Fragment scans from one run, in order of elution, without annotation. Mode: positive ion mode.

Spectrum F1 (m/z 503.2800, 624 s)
MZ	Int.
125.019	5
198.088	5
198.991	5
233.030	5
241.098	6
285.803	5
357.259	3
369.222	5
387.141	3
437.197	5
457.280	17
458.285	11
493.993	4
501.278	4
501.307	6
501.340	10
501.381	11
503.279	100

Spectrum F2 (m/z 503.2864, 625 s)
MZ	Int.
102.066	5
148.954	3
332.228	3
337.249	3
358.198	4
370.223	3
380.054	4
399.229	4
400.251	3
437.189	6
457.280	14
459.270	3
463.004	3
482.309	3
501.272	4
501.344	5
501.384	6
503.280	100

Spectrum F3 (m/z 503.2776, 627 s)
MZ	Int.
101.005	28
125.083	29
225.218	29
292.996	27
298.274	26
313.210	34
357.180	23
358.184	22
416.241	27
457.272	100
458.263	27
481.277	19
498.006	20
500.357	36
500.435	19
500.480	23
501.354	100

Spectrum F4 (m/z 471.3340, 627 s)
MZ	Int.
207.105	4
279.169	3
287.076	2
301.104	2
304.972	2
409.158	4
423.330	3
433.187	3
468.390	2
469.203	2
469.320	4
471.330	100

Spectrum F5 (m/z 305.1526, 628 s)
MZ	Int.
147.043	7
165.098	7
259.130	8
285.298	6
303.113	8
303.149	18
303.269	4
305.155	100

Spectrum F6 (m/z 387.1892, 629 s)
MZ	Int.
87.047	26
184.874	26
275.983	19
339.138	20
341.193	89
345.950	26
385.257	100

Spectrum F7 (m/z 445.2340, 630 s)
MZ	Int.
83.083	7
136.071	8
140.046	7
295.182	6
296.203	6
341.201	16
374.947	4
383.277	4
399.239	20
403.274	8
415.224	7
420.764	6
441.317	5
442.730	12
443.298	21
443.333	43
445.236	100

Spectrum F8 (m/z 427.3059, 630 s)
MZ	Int.
90.975	12
101.058	5
171.133	4
172.119	6
174.010	5
177.132	4
273.137	6
313.932	3
424.496	7
427.301	100

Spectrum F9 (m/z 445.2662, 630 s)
MZ	Int.
176.958	23
295.188	13
353.221	23
386.026	13
399.230	100
400.236	26
442.987	13
443.299	58

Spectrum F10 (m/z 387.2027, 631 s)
MZ	Int.
134.026	10
149.128	13
181.050	9
341.190	13
341.227	12
371.231	10
385.127	11
385.222	19
385.256	100

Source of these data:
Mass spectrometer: maXis
Study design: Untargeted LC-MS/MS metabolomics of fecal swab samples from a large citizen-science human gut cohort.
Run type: blank
Dataset: AmericanGut3K dataset
